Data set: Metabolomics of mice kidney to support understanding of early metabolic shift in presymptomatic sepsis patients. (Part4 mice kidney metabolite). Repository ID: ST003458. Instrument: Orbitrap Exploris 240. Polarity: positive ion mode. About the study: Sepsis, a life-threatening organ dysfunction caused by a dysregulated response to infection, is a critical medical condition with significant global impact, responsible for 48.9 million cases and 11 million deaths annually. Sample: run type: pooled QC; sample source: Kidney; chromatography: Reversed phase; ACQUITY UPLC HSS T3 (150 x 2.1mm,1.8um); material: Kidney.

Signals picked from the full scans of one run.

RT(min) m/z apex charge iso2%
5.18 177.039 5.4e5 - -
5.18 254.123 5.4e5 - -
5.18 533.293 5.0e5 - -
5.18 85.028 4.2e5 - -
5.18 495.249 3.2e5 2 -
5.18 495.169 3.0e5 - -
5.18 160.032 2.9e5 - -
5.19 499.288 1.9e6 1 -
5.19 473.308 8.6e5 1 -
5.19 276.155 8.4e5 - -
5.19 253.093 7.5e5 - -
5.19 90.055 7.5e5 - -
5.19 460.277 6.2e5 - -
5.19 291.049 5.6e5 - -
5.19 114.055 4.4e5 - -
5.19 345.213 4.2e5 - -
5.19 298.137 4.1e5 - -
5.19 467.225 3.4e5 - -
5.19 444.261 3.2e5 - -
5.19 293.113 3.1e5 - -
5.19 215.660 2.9e5 - -
5.19 203.103 2.6e5 - -
5.20 334.690 2.0e6 2 -
5.20 253.118 1.5e6 - -
5.20 243.183 7.4e5 - -
5.20 485.359 3.7e5 - -
5.20 236.128 2.4e5 1 -
5.21 99.044 1.6e6 - -
5.21 400.201 1.5e6 2 -
5.21 287.171 5.2e5 - -
5.21 289.176 4.7e5 - -
5.21 387.272 4.5e5 1 -
5.21 444.293 3.6e5 - -
5.21 573.336 3.2e5 - -
5.21 375.188 3.0e5 - -
5.22 556.309 2.0e6 1 -
5.22 359.240 9.2e5 1 20
5.22 244.191 6.8e5 - -
5.22 276.144 4.5e5 - -
5.22 555.253 3.6e5 - -
